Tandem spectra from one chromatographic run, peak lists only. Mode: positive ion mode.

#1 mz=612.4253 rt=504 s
{612.4267(100) 283.2681(65) 284.2720(13) 609.3452(5) 180.9919(4) 315.1008(4) 389.1775(4) 269.1421(3) 609.4229(3) 133.0889(2) 563.3884(2) 389.2569(2) 117.0940(2) 610.3505(2)}

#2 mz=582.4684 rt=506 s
{283.2683(100) 284.2713(21) 133.0884(4)}

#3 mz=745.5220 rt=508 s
{745.5208(100) 184.0762(13) 310.2883(3) 309.2852(2) 311.2907(2) 743.5273(1) 743.4614(1) 282.2890(1) 185.0870(1)}

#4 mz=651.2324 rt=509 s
{337.1107(100) 309.2844(39) 338.1136(20) 310.2875(7)}

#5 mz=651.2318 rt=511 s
{337.1097(100) 309.2839(42) 338.1141(19) 310.2887(9) 649.4410(3)}

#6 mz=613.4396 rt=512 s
{613.4395(100) 611.4171(20) 611.9186(13) 317.1768(1) 427.3658(1) 310.2821(1) 311.2906(1) 610.3541(1)}

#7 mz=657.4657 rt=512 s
{657.4650(100) 338.1148(2) 655.4435(2) 311.2895(2) 310.2862(1) 655.3606(1) 309.2873(1) 581.3411(1)}

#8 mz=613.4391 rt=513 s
{613.4398(100) 611.4185(32) 611.9210(15) 317.1770(3) 610.3530(3) 611.3405(3) 337.1071(2) 427.3577(1) 309.2835(1) 610.4071(1)}

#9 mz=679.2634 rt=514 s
{365.1419(100) 337.1109(42) 366.1446(27) 338.1146(10) 677.4713(6) 309.2840(5)}

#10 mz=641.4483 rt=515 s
{641.4473(100) 325.2038(4) 117.0922(3) 337.1129(3) 297.2806(3) 175.1348(2) 505.3401(2) 389.2598(2) 447.3017(2) 639.4449(1) 233.1776(1) 157.1270(1) 326.2046(1) 331.2150(1) 621.4189(1) 186.1265(1) 133.0880(1) 313.2015(1)}

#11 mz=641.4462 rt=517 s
{641.4464(100) 325.2058(3) 117.0926(3) 337.1107(3) 447.2997(3) 175.1346(2) 505.3403(2) 621.4288(2) 389.2557(2) 186.1270(1) 331.2130(1) 313.2012(1) 297.2821(1) 303.1447(1) 563.3839(1) 233.1753(1) 390.2607(1) 338.1021(1)}

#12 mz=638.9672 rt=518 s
{325.2044(100) 117.0936(95) 389.2588(72) 175.1362(66) 505.3412(65) 447.3049(62) 337.1090(60) 563.3884(52) 331.2159(40) 233.1791(38) 621.4260(35) 157.1076(35) 313.2049(34) 186.1270(34) 637.4547(33) 157.1253(28) 303.1461(28) 390.2651(27)}

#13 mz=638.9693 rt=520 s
{325.2053(100) 337.1116(45) 115.0766(38) 637.4346(36) 175.1344(33) 447.3087(33) 117.0917(33) 297.2838(30) 563.3875(28) 157.1259(28) 233.1802(28) 311.3004(27) 157.1048(26) 313.2049(25) 637.3651(24) 505.3377(23) 635.4391(23) 389.2562(19)}

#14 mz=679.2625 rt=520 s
{365.1415(100) 337.1105(49) 366.1447(25) 338.1121(8) 677.4586(5) 367.1462(4)}

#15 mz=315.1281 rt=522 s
{149.0620(100) 105.0352(40) 150.0652(11) 106.0380(4)}

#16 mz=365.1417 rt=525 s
{365.1412(100) 159.1176(13) 145.1038(12) 147.1206(9) 243.0997(8) 95.0868(6) 119.0887(6) 105.0358(5) 105.0721(5) 107.0863(5) 131.0861(5) 117.0727(4) 81.0719(4) 149.1367(4) 133.1028(4) 135.1197(4)}

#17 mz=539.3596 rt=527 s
{539.3567(100) 311.2997(55) 312.3025(18) 536.5738(7) 133.0879(6) 537.3458(5) 537.3810(4) 188.1040(4)}

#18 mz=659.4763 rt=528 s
{117.0924(100) 389.2559(82) 175.1355(58) 505.3450(57) 447.3041(53) 233.1762(48) 621.4315(29) 563.3820(25) 99.0826(24) 331.2134(22) 313.2032(21) 371.2445(20) 186.1272(20) 657.4996(20) 448.3020(18) 157.1212(18) 564.3894(16) 291.2230(15)}

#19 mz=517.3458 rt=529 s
{517.3453(100) 311.2999(35) 312.3055(9) 479.2735(5) 515.3900(4) 133.0867(4) 514.5444(3)}

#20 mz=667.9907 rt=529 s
{175.1370(100) 447.2992(88) 117.0930(86) 505.3429(71) 621.4229(58) 389.2592(56) 563.3864(41) 157.1255(36) 233.1779(34) 371.2495(34) 407.2111(32) 622.4391(32) 331.2124(32) 506.3463(32) 157.1060(30) 186.1279(30) 313.2090(28) 665.4986(25)}

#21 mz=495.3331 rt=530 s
{495.3324(100) 311.2968(34) 312.3044(18)}

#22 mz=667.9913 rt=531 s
{117.0936(100) 175.1355(65) 389.2584(58) 186.1279(49) 447.3013(48) 563.3892(40) 621.4246(37) 505.3437(37) 233.1780(31) 665.4975(25) 371.2448(25) 331.2092(25) 313.2011(25) 157.1042(23) 365.1398(22) 278.9935(22) 407.2070(21) 115.0790(21)}

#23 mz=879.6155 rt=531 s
{879.6168(100) 311.2992(7) 312.3031(5) 313.3065(1) 877.6443(1) 876.6677(1) 875.6603(1) 133.0885(1)}

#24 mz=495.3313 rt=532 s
{495.3333(100) 311.2994(50)}

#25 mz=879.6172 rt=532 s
{879.6161(100) 311.2996(6) 312.3019(6) 313.3059(1) 133.0871(1) 877.6466(1) 876.6680(1)}

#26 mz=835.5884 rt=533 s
{835.5890(100) 312.3029(5) 311.2998(4) 184.0743(1) 313.3068(1) 133.0869(1) 833.6031(1)}

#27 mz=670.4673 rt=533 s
{670.4677(100) 407.2106(9) 447.3005(3) 115.0759(3) 563.3872(3) 117.0947(2) 505.3421(2) 311.2997(2) 175.1357(2) 331.2148(2) 389.2508(2) 408.2128(2) 621.4317(2) 186.1260(2) 543.2385(2) 278.9917(1) 668.4638(1) 371.2473(1)}

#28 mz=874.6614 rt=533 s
{311.2991(100) 312.3032(23) 133.0876(12) 874.6599(9) 89.0618(7) 177.1135(5)}

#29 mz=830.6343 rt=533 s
{311.2990(100) 312.3022(22) 133.0878(10) 830.6328(8) 177.1149(5) 89.0614(4) 184.0755(3)}

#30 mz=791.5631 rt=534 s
{791.5619(100) 311.2998(4) 312.3036(4) 184.0757(3) 313.3058(1) 789.5867(1)}

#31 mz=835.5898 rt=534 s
{835.5890(100) 311.2989(5) 312.3032(5) 184.0759(2) 313.3064(1) 833.6137(1) 133.0876(1)}

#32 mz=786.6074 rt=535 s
{311.2993(100) 312.3028(21) 184.0760(10) 133.0873(8) 786.6083(6) 177.1146(4) 89.0617(4)}

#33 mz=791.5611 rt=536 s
{791.5607(100) 184.0748(4) 311.2973(4) 312.3024(3) 313.3037(1) 133.0870(1) 789.5815(1)}

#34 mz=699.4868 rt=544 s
{699.4856(100) 184.0758(3) 311.2993(3) 117.0927(3) 447.2956(3) 563.3817(3) 389.2551(3) 621.4273(2) 679.4672(2) 505.3405(2) 115.0776(2) 175.1357(2) 186.1249(2) 157.1063(2) 313.2015(1) 561.3672(1) 233.1759(1) 331.2136(1)}

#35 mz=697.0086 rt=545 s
{117.0914(100) 175.1344(93) 505.3420(73) 311.3011(66) 563.3799(62) 447.2964(56) 115.0763(53) 621.4244(52) 389.2543(52) 679.4717(51) 186.1250(45) 99.0820(36) 233.1777(32) 693.4968(28) 255.1593(26) 157.1060(23) 215.1503(22) 108.0858(21)}

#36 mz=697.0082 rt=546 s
{115.0765(100) 117.0926(64) 679.4713(56) 233.1794(52) 389.2516(49) 563.3831(43) 175.1335(41) 505.3393(39) 387.2369(34) 621.4264(34) 311.2910(30) 447.2966(30) 255.1551(27) 445.2762(26) 186.1255(24) 157.1113(23) 622.4298(22) 401.2363(21)}

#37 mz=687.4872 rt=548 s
{115.0767(100) 684.4617(55) 684.9683(54) 387.2412(30) 685.4634(26) 447.2967(21) 311.1868(21) 117.0929(20) 561.3641(19) 173.1200(17) 445.2813(17) 185.1165(15) 175.1338(15) 329.1969(13) 505.3380(12) 369.2298(12) 389.2502(11) 503.3229(11)}

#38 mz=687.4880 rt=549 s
{684.9657(100) 684.4634(98) 115.0772(54) 685.4698(43) 387.2420(15) 503.3266(12) 445.2794(11) 311.1870(11) 685.9689(9) 117.0946(9) 99.0819(9) 81.0321(9) 619.4081(8) 621.4257(7) 505.3434(7) 447.2943(6) 329.1943(6) 173.1173(6)}

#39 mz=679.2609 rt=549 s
{365.1400(100) 337.1085(41) 366.1430(21) 338.1101(10) 677.4572(8) 87.0456(4)}

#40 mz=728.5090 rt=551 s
{728.5082(100) 184.0754(9) 505.3424(5) 724.9802(4) 725.4786(4) 447.3007(3) 175.1359(3) 563.3852(3) 679.4697(3) 389.2531(3) 621.4231(2) 117.0914(2) 233.1776(2) 725.9833(2) 291.2227(1) 186.1278(1) 157.1073(1) 506.3445(1)}

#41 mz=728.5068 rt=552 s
{728.5074(100) 184.0737(5) 117.0919(5) 505.3387(3) 563.3833(3) 389.2540(3) 447.2953(3) 175.1349(3) 621.4257(3) 725.4761(2) 186.1268(2) 679.4687(2) 233.1772(2) 724.9810(2) 331.2134(2) 157.1059(1) 313.2028(1) 371.2460(1)}

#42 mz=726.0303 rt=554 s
{117.0921(100) 175.1345(92) 447.2958(90) 389.2561(79) 505.3401(74) 723.4026(69) 563.3845(68) 724.4719(61) 679.4674(48) 621.4203(47) 233.1767(45) 186.1268(42) 157.1046(37) 313.2032(35) 724.4068(33) 157.1228(33) 448.2974(31) 331.2143(30)}

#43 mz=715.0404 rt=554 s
{117.0917(100) 505.3392(73) 175.1347(72) 447.2988(71) 389.2550(70) 563.3851(55) 621.4250(49) 679.4683(45) 115.0765(43) 233.1763(40) 157.1228(39) 313.2022(27) 331.2137(27) 186.1260(22) 157.1072(22) 108.0877(18) 503.3267(18) 99.0817(17)}

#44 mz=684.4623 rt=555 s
{684.4631(100) 680.9501(17) 681.4559(16) 366.1407(8) 337.1094(6) 295.0090(6) 339.1177(5) 367.1459(5) 661.4603(5) 87.0462(5) 681.9531(5) 365.1415(4) 661.9596(4) 200.1232(4) 338.1105(4) 175.1337(3) 203.1302(3) 177.1138(3)}

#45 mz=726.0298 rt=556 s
{447.2982(100) 505.3407(90) 389.2543(85) 117.0924(78) 186.1261(67) 337.1075(67) 175.1347(64) 563.3823(58) 157.1232(56) 115.0767(55) 621.4257(53) 679.4676(47) 723.4086(44) 233.1766(42) 331.2113(37) 313.1998(32) 680.4711(32) 724.4780(29)}

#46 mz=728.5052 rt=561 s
{728.5067(100) 184.0764(27) 726.4911(15) 726.9952(11) 725.3958(5) 115.0756(5) 117.0904(4) 505.3346(3) 185.1174(3) 387.2423(3) 563.3848(3) 503.3258(3) 311.1935(2) 725.5090(2) 621.4228(2) 445.2831(2) 157.1231(2) 724.9866(2)}

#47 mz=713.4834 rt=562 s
{713.4832(100) 115.0757(5) 87.0456(3) 710.4254(3) 117.0924(3) 690.9756(3) 175.1318(3) 447.2956(2) 690.4754(2) 417.2497(2) 679.4586(2) 621.4225(2) 563.3865(2) 503.3247(2) 387.2387(2) 200.1257(2) 505.3394(2) 711.5439(2)}

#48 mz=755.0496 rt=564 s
{184.0755(100) 117.0921(65) 175.1341(59) 447.2991(58) 505.3406(51) 186.1245(47) 389.2560(41) 563.3852(36) 233.1761(34) 621.4247(34) 679.4668(28) 157.1225(26) 737.5103(24) 564.3855(22) 506.3434(20) 157.1057(19) 448.3008(18) 622.4300(17)}

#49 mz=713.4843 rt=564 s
{713.4829(100) 87.0455(4) 690.4871(3) 447.2979(2) 115.0762(2) 505.3373(2) 200.1240(2) 563.3802(2) 710.4657(2) 679.4637(2) 417.2520(2) 203.1286(2) 204.0891(2) 711.5519(2) 710.4283(2) 337.1062(2) 621.4196(1) 157.1042(1)}

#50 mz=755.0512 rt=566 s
{184.0750(100) 447.2966(88) 117.0915(83) 505.3393(81) 563.3824(78) 389.2550(77) 175.1344(72) 621.4267(63) 186.1259(58) 679.4656(57) 233.1758(56) 737.5111(42) 157.1212(34) 506.3455(31) 157.1074(31) 448.3022(30) 564.3868(26) 331.2119(23)}

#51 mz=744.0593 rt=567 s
{117.0923(100) 447.2979(83) 389.2534(77) 505.3387(72) 563.3818(71) 175.1339(70) 621.4250(58) 115.0764(51) 679.4661(43) 233.1773(40) 737.5092(34) 184.0742(31) 331.2139(29) 157.1235(29) 99.0818(28) 157.1046(27) 186.1264(26) 313.2006(24)}

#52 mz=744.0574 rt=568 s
{117.0919(100) 447.2986(87) 115.0763(74) 505.3390(71) 389.2540(67) 563.3824(66) 175.1343(64) 621.4230(51) 679.4683(41) 737.5081(38) 157.1231(37) 445.2797(35) 233.1767(34) 387.2393(28) 742.5040(28) 157.1050(28) 184.0751(27) 331.2125(25)}

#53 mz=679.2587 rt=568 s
{365.1393(100) 337.1082(43) 366.1417(19) 338.1093(11) 677.4652(4)}

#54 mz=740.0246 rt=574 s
{87.0465(100) 563.3845(42) 719.5025(34) 175.1333(31) 233.1765(30) 117.0921(30) 157.1237(29) 184.0741(29) 475.2949(28) 737.5062(26) 621.4304(26) 115.0765(26) 447.2966(24) 679.4642(23) 359.2091(22) 737.5605(22) 505.3415(22) 203.1313(21)}

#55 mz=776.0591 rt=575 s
{117.0918(100) 505.3386(83) 447.2962(77) 175.1347(74) 389.2543(71) 563.3824(65) 679.4653(47) 233.1772(47) 621.4246(47) 737.5090(37) 157.1221(32) 157.1056(30) 186.1264(28) 331.2144(27) 99.0819(27) 313.2004(26) 115.0764(26) 184.0737(23)}

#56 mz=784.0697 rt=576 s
{184.0745(100) 447.2967(74) 389.2540(73) 117.0922(71) 505.3387(69) 175.1340(65) 233.1770(57) 563.3854(54) 621.4247(48) 679.4650(47) 331.2122(42) 737.5117(35) 186.1259(32) 157.1058(31) 157.1237(31) 215.1494(30) 622.4253(28) 115.0768(24)}

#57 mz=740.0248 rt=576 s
{87.0454(100) 719.4989(99) 737.5078(91) 117.0910(79) 184.0715(75) 157.1181(60) 737.5662(58) 200.1241(58) 563.3809(56) 175.1329(56) 203.1256(56) 390.2575(53) 533.3343(52) 447.2965(50) 417.2525(46) 337.1065(45) 115.0751(39) 720.0071(38)}

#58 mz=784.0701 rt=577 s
{447.2939(100) 505.3389(85) 117.0924(84) 175.1337(83) 621.4244(81) 389.2537(80) 563.3809(78) 184.0749(72) 679.4644(72) 186.1252(60) 737.5120(60) 233.1764(54) 157.1228(46) 157.1049(43) 115.0762(34) 448.3002(32) 215.1471(30) 313.2030(28)}

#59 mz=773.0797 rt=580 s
{117.0925(100) 447.2983(93) 389.2531(89) 175.1346(87) 505.3381(82) 115.0761(73) 563.3805(67) 621.4244(56) 679.4662(51) 157.1235(45) 233.1765(44) 737.5104(39) 99.0816(35) 331.2123(31) 157.1057(30) 771.5236(28) 313.2012(26) 186.1255(25)}

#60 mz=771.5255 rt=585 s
{771.5240(100) 115.0756(8) 447.2960(6) 87.0454(6) 621.4241(6) 505.3430(5) 117.0905(5) 389.2592(5) 679.4644(5) 175.1354(5) 737.5131(5) 417.2440(4) 157.1234(4) 99.0792(3) 445.2797(3) 387.2402(3) 475.2943(3) 184.0759(3)}

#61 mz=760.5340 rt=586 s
{184.0744(100) 87.0450(29) 417.2490(18) 157.1241(17) 475.2923(15) 175.1346(15) 533.3321(14) 117.0915(14) 200.1232(10) 203.1301(9) 233.1780(8) 445.2403(8) 99.0816(7) 261.1699(7) 341.1950(7) 757.5239(6) 591.3795(6) 319.2149(6)}

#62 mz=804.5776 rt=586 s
{117.0918(100) 175.1345(75) 447.2968(66) 505.3398(56) 563.3801(56) 679.4651(53) 389.2528(52) 233.1774(49) 157.1236(45) 621.4271(45) 737.5028(36) 186.1255(35) 795.5474(28) 115.0764(27) 331.2137(25) 157.1055(25) 622.4194(22) 291.2169(19)}

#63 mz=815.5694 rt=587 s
{815.5684(100) 505.3378(7) 563.3804(6) 175.1338(5) 621.4285(5) 447.2973(5) 389.2546(4) 679.4662(4) 117.0916(4) 737.5065(3) 233.1773(3) 157.1043(3) 157.1232(3) 186.1249(3) 99.0810(3) 622.4330(2) 215.1462(2) 795.5517(2)}

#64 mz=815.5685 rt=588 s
{815.5695(100) 505.3376(7) 563.3802(5) 447.2972(5) 389.2533(5) 621.4194(5) 117.0919(4) 175.1331(4) 679.4670(4) 737.5092(4) 186.1243(4) 622.4278(2) 233.1778(2) 795.5544(2) 157.1052(2) 99.0817(2) 157.1207(2) 215.1457(2)}

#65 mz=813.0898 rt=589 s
{447.2971(100) 175.1344(96) 117.0923(92) 505.3360(82) 563.3787(79) 389.2544(73) 679.4647(69) 621.4240(61) 186.1244(57) 157.1048(56) 737.5093(48) 233.1750(44) 215.1458(43) 795.5512(42) 157.1224(40) 331.2125(37) 99.0815(37) 115.0756(37)}

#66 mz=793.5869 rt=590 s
{117.0914(100) 175.1339(98) 108.0868(78) 137.1078(51) 157.1225(49) 115.0759(47) 233.1760(46) 99.0813(38) 87.0449(32) 166.1283(27) 367.2695(16) 291.2186(12) 309.2297(12) 101.0968(10) 425.3105(10) 176.1393(10) 159.1371(10) 173.1191(9)}

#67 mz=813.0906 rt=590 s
{447.2964(100) 117.0916(99) 621.4210(84) 563.3816(82) 175.1337(81) 389.2543(80) 505.3379(78) 679.4658(62) 233.1761(56) 737.5092(56) 186.1257(53) 157.1230(45) 157.1042(39) 313.2008(34) 795.5511(33) 622.4271(32) 738.5090(31) 115.0759(30)}

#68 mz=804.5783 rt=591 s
{117.0914(100) 175.1337(85) 505.3385(76) 447.2963(75) 389.2543(68) 563.3802(64) 621.4222(63) 679.4641(56) 115.0760(52) 157.1221(51) 233.1758(42) 737.5113(36) 186.1249(32) 99.0814(27) 795.5513(26) 331.2110(25) 622.4265(23) 738.5113(22)}

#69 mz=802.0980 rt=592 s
{117.0917(100) 175.1343(85) 505.3372(78) 447.2959(76) 621.4255(66) 115.0765(64) 389.2527(63) 563.3801(62) 679.4642(60) 157.1233(47) 737.5070(47) 233.1769(44) 186.1251(36) 800.5414(36) 157.1052(33) 99.0811(30) 331.2110(29) 795.5532(29)}

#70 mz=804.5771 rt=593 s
{117.0916(100) 175.1335(79) 447.2962(70) 389.2535(68) 115.0759(66) 505.3383(63) 563.3809(61) 621.4211(56) 679.4663(51) 157.1227(40) 737.5087(39) 233.1763(37) 801.0475(35) 186.1258(31) 99.0813(28) 331.2132(27) 157.1057(26) 801.5473(25)}

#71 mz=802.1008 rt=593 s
{117.0918(100) 800.5445(92) 447.2960(74) 175.1342(71) 505.3366(71) 389.2539(71) 563.3797(66) 115.0760(64) 621.4214(61) 679.4644(51) 737.5087(45) 157.1046(44) 157.1231(44) 233.1765(43) 186.1256(31) 795.5500(31) 99.0818(27) 445.2790(26)}

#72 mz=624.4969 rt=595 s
{622.0333(100) 540.0095(11) 477.9920(5) 558.0197(4)}

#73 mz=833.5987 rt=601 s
{117.0914(100) 175.1329(96) 447.2950(73) 505.3393(64) 389.2532(56) 563.3802(49) 621.4207(48) 679.4651(46) 157.1224(44) 233.1765(43) 115.0760(41) 737.5058(40) 186.1242(38) 157.1060(31) 99.0815(24) 506.3427(21) 108.0862(19) 795.5541(19)}

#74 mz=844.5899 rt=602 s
{844.5902(100) 505.3387(8) 563.3826(7) 117.0915(7) 175.1347(6) 447.2939(6) 679.4644(6) 621.4230(5) 389.2534(5) 186.1245(5) 737.5061(4) 157.1214(4) 795.5478(3) 157.1043(3) 233.1759(3) 331.2144(3) 738.5101(2) 680.4675(2)}

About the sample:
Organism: Homo sapiens
Acquired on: maXis
Preparation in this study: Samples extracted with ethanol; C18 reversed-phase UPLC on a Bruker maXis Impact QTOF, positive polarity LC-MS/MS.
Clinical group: healthy late preterm infant
Material: feces
Method: C18 RP-UPLC maXis Impact positive mode
